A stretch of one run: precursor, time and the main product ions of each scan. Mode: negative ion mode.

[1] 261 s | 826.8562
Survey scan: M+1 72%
59.0112 ... 5 | 130.0897 ... 10 | 130.0961 ... 5 | 141.0140 ... 19 | 156.9869 ... 31 | 228.0670 ... 14 | 229.0611 ... 10 | 230.9257 ... 10 | 238.0020 ... 5 | 238.9829 ... 19 | 239.0002 ... 14 | 254.9706 ... 10 | 264.0426 ... 5 | 326.0382 ... 10 | 327.0360 ... 5 | 328.8987 ... 14 | 335.1228 ... 5 | 336.9671 ... 100 | 337.9712 ... 10 | 352.9429 ... 24 | 424.0167 ... 10 | 426.0126 ... 10 | 426.8512 ... 5 | 426.8860 ... 14 | 434.9452 ... 36 | 450.9165 ... 14 | 531.0668 ... 10 | 532.9238 ... 14

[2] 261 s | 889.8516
130.0849 ... 19 | 156.9886 ... 28 | 204.0094 ... 19 | 228.0606 ... 47 | 230.0618 ... 19 | 300.1440 ... 19 | 328.8835 ... 19 | 328.9038 ... 28 | 339.0182 ... 19 | 399.9677 ... 84 | 424.0167 ... 28 | 425.0213 ... 28 | 426.8657 ... 28 | 452.9358 ... 9 | 495.0908 ... 19 | 496.0823 ... 28 | 497.9431 ... 100 | 498.0905 ... 38 | 535.0116 ... 19 | 595.9119 ... 75 | 596.0628 ... 19 | 622.8267 ... 19 | 622.9846 ... 19 | 633.9962 ... 19 | 693.8802 ... 19 | 693.9024 ... 38 | 693.9283 ... 19 | 731.9991 ... 19

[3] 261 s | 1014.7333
156.9869 ... 22 | 228.0585 ... 22 | 326.0432 ... 22 | 328.8885 ... 22 | 352.9482 ... 56 | 424.0196 ... 45 | 425.0242 ... 22 | 426.0155 ... 22 | 426.8831 ... 56 | 452.9238 ... 34 | 497.9462 ... 22 | 522.0067 ... 34 | 522.9830 ... 22 | 523.0087 ... 34 | 523.9893 ... 22 | 524.8452 ... 95 | 524.9836 ... 22 | 548.8907 ... 22 | 550.8973 ... 22 | 551.9037 ... 22 | 595.9290 ... 22 | 619.9720 ... 22 | 620.9731 ... 56 | 622.8267 ... 100 | 718.9535 ... 34 | 720.8046 ... 92 | 758.9106 ... 34 | 818.7561 ... 34

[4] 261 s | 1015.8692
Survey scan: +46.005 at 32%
130.0897 ... 40 | 156.9922 ... 40 | 228.0606 ... 40 | 424.0109 ... 80 | 426.0097 ... 60 | 428.0190 ... 40 | 450.9135 ... 60 | 452.9238 ... 60 | 521.9649 ... 40 | 521.9938 ... 40 | 522.9863 ... 40 | 523.9829 ... 60 | 524.8356 ... 40 | 524.8549 ... 80 | 525.8597 ... 40 | 526.8430 ... 80 | 548.8973 ... 40 | 621.9609 ... 80 | 622.8162 ... 60 | 624.8272 ... 60 | 661.9075 ... 60 | 721.9066 ... 60 | 721.9406 ... 60 | 722.7752 ... 60 | 757.8620 ... 60 | 757.8891 ... 60 | 759.8555 ... 60 | 759.8903 ... 100

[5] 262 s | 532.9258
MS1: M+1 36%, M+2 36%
59.0144 ... 17 | 130.0864 ... 4 | 141.0189 ... 100 | 156.9903 ... 33 | 164.0719 ... 9 | 238.9935 ... 8 | 263.0478 ... 3

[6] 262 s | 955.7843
130.0832 ... 6 | 130.0896 ... 4 | 141.0155 ... 4 | 156.9850 ... 4 | 228.0668 ... 6 | 392.8670 ... 4 | 463.9405 ... 6 | 465.9402 ... 6 | 490.8505 ... 11 | 492.8449 ... 11 | 561.9240 ... 31 | 563.9410 ... 24 | 588.8220 ... 15 | 590.8286 ... 25 | 617.8951 ... 12 | 644.7897 ... 6 | 659.9058 ... 66 | 661.9070 ... 100 | 662.7676 ... 6 | 688.8033 ... 8 | 715.8555 ... 13 | 715.8743 ... 41 | 757.8923 ... 21 | 758.8829 ... 6 | 759.8703 ... 56 | 813.8336 ... 8 | 857.8372 ... 8 | 857.8660 ... 8

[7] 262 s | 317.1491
59.0144 ... 33 | 130.0912 ... 67 | 147.0438 ... 100 | 164.0809 ... 100 | 173.0115 ... 33 | 185.0538 ... 33

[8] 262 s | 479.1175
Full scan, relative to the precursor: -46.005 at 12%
130.0896 ... 100 | 141.0122 ... 9 | 164.0683 ... 9 | 164.0773 ... 9 | 201.0238 ... 5 | 212.0895 ... 18 | 228.0668 ... 5 | 283.1702 ... 42 | 299.1319 ... 5

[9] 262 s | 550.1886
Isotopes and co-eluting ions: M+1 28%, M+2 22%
59.0144 ... 7 | 130.0864 ... 42 | 156.9885 ... 63 | 157.9813 ... 7 | 157.9989 ... 7 | 158.9860 ... 10 | 212.0875 ... 13 | 228.0540 ... 3 | 254.9637 ... 3 | 282.9362 ... 3 | 283.1655 ... 100 | 284.1618 ... 3 | 299.1368 ... 16

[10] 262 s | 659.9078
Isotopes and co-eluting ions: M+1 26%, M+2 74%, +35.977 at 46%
130.0880 ... 61 | 156.9956 ... 29 | 157.9989 ... 10 | 158.9860 ... 10 | 212.0977 ... 19 | 228.0689 ... 48 | 283.1678 ... 100 | 294.8845 ... 10 | 294.9062 ... 39 | 299.1343 ... 19 | 365.9719 ... 39 | 392.8726 ... 10 | 393.1288 ... 10 | 463.9435 ... 29 | 463.9617 ... 39

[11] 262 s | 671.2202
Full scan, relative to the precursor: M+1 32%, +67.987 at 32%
130.0864 ... 92 | 164.0701 ... 57 | 206.0211 ... 8 | 228.0647 ... 8 | 283.1560 ... 4 | 294.8965 ... 4 | 298.2018 ... 4 | 299.1343 ... 100 | 300.1267 ... 4 | 332.0813 ... 4 | 333.1217 ... 88 | 334.1355 ... 8 | 365.9772 ... 4 | 463.9435 ... 4 | 502.1626 ... 4 | 562.2471 ... 4

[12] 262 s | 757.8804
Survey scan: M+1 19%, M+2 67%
130.0912 ... 32 | 164.0683 ... 16 | 228.0562 ... 8 | 294.9013 ... 8 | 299.1368 ... 79 | 333.1140 ... 51 | 334.1175 ... 8 | 365.9638 ... 16 | 392.8753 ... 24 | 419.8457 ... 8 | 463.9526 ... 100 | 490.8412 ... 16 | 490.8630 ... 8 | 561.9274 ... 24 | 561.9473 ... 8

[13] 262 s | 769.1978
130.0880 ... 10 | 164.0701 ... 10 | 204.0092 ... 3 | 204.0233 ... 3 | 206.0131 ... 3 | 228.0583 ... 10 | 230.0637 ... 3 | 258.0738 ... 3 | 262.0415 ... 3 | 299.1392 ... 100 | 300.1462 ... 7 | 333.1268 ... 68 | 334.1201 ... 7 | 365.9719 ... 3 | 463.9284 ... 3 | 468.1812 ... 3 | 502.1783 ... 7 | 561.9240 ... 3 | 600.1344 ... 3 | 671.2120 ... 3

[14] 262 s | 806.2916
130.0848 ... 8 | 299.1343 ... 100 | 300.1364 ... 3 | 333.1243 ... 5 | 468.1812 ... 12 | 637.2442 ... 7

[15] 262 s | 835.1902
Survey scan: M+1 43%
130.0832 ... 5 | 228.0647 ... 13 | 229.0673 ... 2 | 230.0616 ... 2 | 298.2140 ... 2 | 299.1343 ... 100 | 300.1364 ... 5 | 301.1329 ... 10 | 372.1236 ... 2 | 397.1145 ... 3 | 453.0640 ... 2 | 468.1843 ... 10 | 469.1790 ... 2 | 470.1657 ... 2 | 470.1779 ... 4 | 524.1465 ... 4 | 566.1321 ... 2 | 566.1555 ... 5 | 567.1389 ... 2 | 567.1790 ... 2 | 568.1666 ... 10 | 622.1041 ... 4 | 622.1566 ... 2 | 637.2335 ... 6 | 639.2072 ... 2 | 639.2321 ... 4 | 675.1823 ... 2

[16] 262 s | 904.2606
130.0928 ... 3 | 228.0583 ... 9 | 299.1343 ... 100 | 300.1437 ... 4 | 301.1305 ... 3 | 397.1117 ... 5 | 468.1843 ... 30 | 566.1655 ... 20 | 637.2335 ... 40 | 638.2413 ... 3 | 735.2107 ... 6 | 806.2950 ... 2

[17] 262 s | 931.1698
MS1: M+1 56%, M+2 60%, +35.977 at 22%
130.0848 ... 5 | 228.0604 ... 8 | 299.1392 ... 100 | 300.1316 ... 3 | 326.0354 ... 3 | 397.1089 ... 8 | 397.1341 ... 3 | 424.0193 ... 3 | 468.1782 ... 24 | 495.0935 ... 23 | 566.1622 ... 52 | 593.0507 ... 3 | 637.2158 ... 32 | 637.2442 ... 22 | 638.2484 ... 3 | 664.1466 ... 8 | 735.1650 ... 3 | 735.2107 ... 8 | 762.0215 ... 3

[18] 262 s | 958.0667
130.0832 ... 6 | 156.9815 ... 6 | 228.0625 ... 17 | 299.1368 ... 100 | 300.1340 ... 11 | 326.0354 ... 6 | 397.0949 ... 11 | 397.1117 ... 11 | 424.0019 ... 6 | 424.0193 ... 6 | 468.1600 ... 11 | 468.1843 ... 28 | 495.0747 ... 17 | 566.1488 ... 58 | 592.8180 ... 6 | 593.0678 ... 17 | 619.8666 ... 6 | 637.2264 ... 17 | 637.2690 ... 11 | 664.1249 ... 17 | 690.9254 ... 6 | 735.1954 ... 11 | 735.2259 ... 6 | 736.1978 ... 6 | 761.8703 ... 6 | 762.0759 ... 6 | 762.1146 ... 11 | 833.1841 ... 6

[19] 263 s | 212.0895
59.0155 ... 5 | 130.0880 ... 100

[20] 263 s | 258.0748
43.0209 ... 8 | 89.0242 ... 100 | 130.0863 ... 44

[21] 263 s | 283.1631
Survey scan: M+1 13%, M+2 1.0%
130.0847 ... 100

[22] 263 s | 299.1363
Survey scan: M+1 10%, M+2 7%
130.0863 ... 100

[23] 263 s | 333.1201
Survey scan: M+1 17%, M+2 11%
72.0091 ... 5 | 103.0550 ... 4 | 130.0880 ... 100 | 147.0472 ... 19 | 164.0719 ... 38

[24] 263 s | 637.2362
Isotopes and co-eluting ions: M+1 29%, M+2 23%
130.0863 ... 34 | 299.1343 ... 100

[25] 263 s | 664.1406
130.0863 ... 17 | 228.0625 ... 5 | 299.1343 ... 100

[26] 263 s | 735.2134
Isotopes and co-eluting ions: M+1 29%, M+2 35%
130.0847 ... 12 | 228.0625 ... 8 | 299.1367 ... 100 | 300.1461 ... 3 | 468.1873 ... 4

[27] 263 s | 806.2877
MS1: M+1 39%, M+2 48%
130.0863 ... 8 | 299.1367 ... 100 | 300.1388 ... 2 | 468.1781 ... 11 | 637.2192 ... 4

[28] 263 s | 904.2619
130.0880 ... 7 | 228.0667 ... 3 | 299.1343 ... 100 | 300.1412 ... 6 | 468.1842 ... 20 | 566.1520 ... 8 | 637.2369 ... 14 | 638.2483 ... 2

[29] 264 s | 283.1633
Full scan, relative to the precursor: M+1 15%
130.0880 ... 100

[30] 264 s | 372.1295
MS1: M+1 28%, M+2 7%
116.0534 ... 9 | 130.0863 ... 100 | 159.0923 ... 5 | 203.0810 ... 29 | 241.0332 ... 5

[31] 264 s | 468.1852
130.0863 ... 100 | 299.1391 ... 13

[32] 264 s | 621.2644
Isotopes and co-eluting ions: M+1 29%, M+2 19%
130.0863 ... 100 | 282.2841 ... 2 | 283.1583 ... 100 | 284.1641 ... 2 | 299.1391 ... 37

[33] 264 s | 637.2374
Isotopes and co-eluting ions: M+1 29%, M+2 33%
130.0863 ... 40 | 283.1583 ... 4 | 299.1367 ... 100

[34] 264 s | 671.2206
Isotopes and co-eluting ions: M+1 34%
130.0880 ... 51 | 131.0867 ... 3 | 164.0719 ... 13 | 298.1945 ... 2 | 299.1318 ... 100 | 300.1364 ... 10 | 301.1377 ... 19 | 302.1578 ... 2 | 333.1216 ... 60 | 334.1149 ... 3

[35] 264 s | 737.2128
130.0847 ... 16 | 164.0647 ... 4 | 228.0561 ... 3 | 298.1994 ... 3 | 299.1367 ... 100 | 300.1437 ... 13 | 301.1377 ... 26 | 317.1481 ... 2 | 333.1216 ... 10 | 468.1903 ... 3 | 470.2052 ... 3 | 524.1528 ... 3 | 568.1029 ... 2 | 568.1330 ... 2

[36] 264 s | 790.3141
130.0847 ... 5 | 131.0899 ... 2 | 228.0646 ... 2 | 283.1583 ... 100 | 284.1641 ... 4 | 299.1318 ... 56 | 300.1437 ... 3 | 301.1280 ... 5 | 452.2030 ... 18 | 621.2631 ... 12 | 621.3051 ... 3

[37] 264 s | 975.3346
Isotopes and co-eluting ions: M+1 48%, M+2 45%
130.0863 ... 5 | 282.2794 ... 3 | 283.1631 ... 36 | 299.1318 ... 100 | 300.1364 ... 4 | 452.2000 ... 4 | 468.1873 ... 22 | 469.1789 ... 3 | 621.2596 ... 4 | 635.2309 ... 3 | 637.2334 ... 86 | 638.2483 ... 5 | 806.2670 ... 21 | 806.2949 ... 22 | 975.3200 ... 5

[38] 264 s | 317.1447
43.0154 ... 3 | 46.9913 ... 3 | 72.0055 ... 7 | 91.0562 ... 3 | 102.0547 ... 3 | 103.0536 ... 7 | 130.0879 ... 98 | 146.0453 ... 13 | 147.0438 ... 47 | 164.0683 ... 100

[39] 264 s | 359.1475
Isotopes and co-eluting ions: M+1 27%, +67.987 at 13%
59.0133 ... 7 | 74.0238 ... 3 | 89.0229 ... 3 | 102.0547 ... 3 | 130.0863 ... 100 | 146.0419 ... 10 | 147.0472 ... 7 | 164.0701 ... 13 | 190.0414 ... 7 | 190.0530 ... 3 | 190.0666 ... 3 | 212.0117 ... 3

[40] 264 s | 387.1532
59.0101 ... 2 | 71.0157 ... 14 | 71.0513 ... 8 | 88.0419 ... 100 | 89.0401 ... 2 | 99.0409 ... 2 | 102.0305 ... 2 | 130.0879 ... 10 | 146.0844 ... 33 | 147.0472 ... 2 | 164.0593 ... 2 | 166.0758 ... 2 | 172.1199 ... 8 | 172.1292 ... 2 | 187.1027 ... 2 | 218.1047 ... 58 | 289.0668 ... 2 | 343.1908 ... 6 | 359.1386 ... 4

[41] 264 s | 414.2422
88.0445 ... 12 | 115.0520 ... 3 | 130.0879 ... 40 | 131.0883 ... 3 | 146.0810 ... 12 | 153.9906 ... 3 | 164.0719 ... 3 | 180.0984 ... 3 | 200.0965 ... 3 | 218.1027 ... 12 | 281.1191 ... 3 | 283.1394 ... 6 | 414.2443 ... 100

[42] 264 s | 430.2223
130.0863 ... 100 | 147.0455 ... 4 | 164.0755 ... 14 | 214.0461 ... 4 | 261.0370 ... 4 | 283.1370 ... 4 | 297.1084 ... 4 | 299.1100 ... 4 | 301.1499 ... 4 | 310.1010 ... 7 | 317.1155 ... 4 | 373.1461 ... 4 | 414.2329 ... 31 | 414.2701 ... 4

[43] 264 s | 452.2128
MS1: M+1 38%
130.0879 ... 100 | 283.1630 ... 67 | 284.1688 ... 2 | 430.2132 ... 22

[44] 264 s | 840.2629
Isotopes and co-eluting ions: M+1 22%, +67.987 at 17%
130.0895 ... 9 | 164.0683 ... 9 | 228.0667 ... 9 | 299.1318 ... 100 | 299.1585 ... 4 | 300.1290 ... 4 | 301.1255 ... 4 | 333.1216 ... 77 | 414.2300 ... 9 | 430.1870 ... 13 | 430.2220 ... 51 | 431.2193 ... 9 | 431.2426 ... 4 | 468.1841 ... 13 | 469.1667 ... 4 | 502.1656 ... 13 | 502.1939 ... 4 | 671.1973 ... 4 | 671.2300 ... 9

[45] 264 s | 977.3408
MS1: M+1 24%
130.0847 ... 12 | 299.1342 ... 100 | 300.1193 ... 6 | 300.1436 ... 6 | 301.1255 ... 18 | 301.1425 ... 18 | 333.1037 ... 6 | 333.1242 ... 18 | 356.9292 ... 6 | 430.2103 ... 12 | 468.1781 ... 18 | 468.1994 ... 6 | 469.1697 ... 6 | 470.1564 ... 6 | 470.1899 ... 24 | 502.1624 ... 12 | 541.1909 ... 6 | 542.1262 ... 6 | 579.1579 ... 12 | 637.2333 ... 38 | 638.2518 ... 24 | 639.2390 ... 45 | 640.2341 ... 18 | 806.2868 ... 12 | 808.2391 ... 18 | 808.2870 ... 24 | 809.1261 ... 12 | 933.5103 ... 18

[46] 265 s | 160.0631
59.0166 ... 60 | 60.0127 ... 20 | 130.0911 ... 100

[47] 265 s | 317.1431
59.0144 ... 3 | 71.0145 ... 3 | 72.0067 ... 10 | 88.0366 ... 3 | 102.0518 ... 7 | 103.0550 ... 13 | 130.0879 ... 75 | 146.0453 ... 16 | 147.0421 ... 57 | 164.0719 ... 100 | 186.0452 ... 3

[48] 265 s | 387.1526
44.0155 ... 3 | 71.0134 ... 10 | 71.0525 ... 3 | 88.0419 ... 100 | 130.0847 ... 5 | 146.0844 ... 36 | 147.0472 ... 5 | 164.0683 ... 14 | 218.1006 ... 70

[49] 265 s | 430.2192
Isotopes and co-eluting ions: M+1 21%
130.0847 ... 27 | 164.0701 ... 3 | 218.1027 ... 2 | 227.0810 ... 2 | 241.0572 ... 2 | 414.2443 ... 13 | 430.2191 ... 100

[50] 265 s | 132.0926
132.0925 ... 100

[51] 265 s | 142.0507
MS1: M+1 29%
41.9985 ... 100 | 58.0287 ... 100 | 59.0122 ... 100

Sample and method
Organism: Homo sapiens
Acquired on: ABI Sciex 6600 TripleTOF
Sample: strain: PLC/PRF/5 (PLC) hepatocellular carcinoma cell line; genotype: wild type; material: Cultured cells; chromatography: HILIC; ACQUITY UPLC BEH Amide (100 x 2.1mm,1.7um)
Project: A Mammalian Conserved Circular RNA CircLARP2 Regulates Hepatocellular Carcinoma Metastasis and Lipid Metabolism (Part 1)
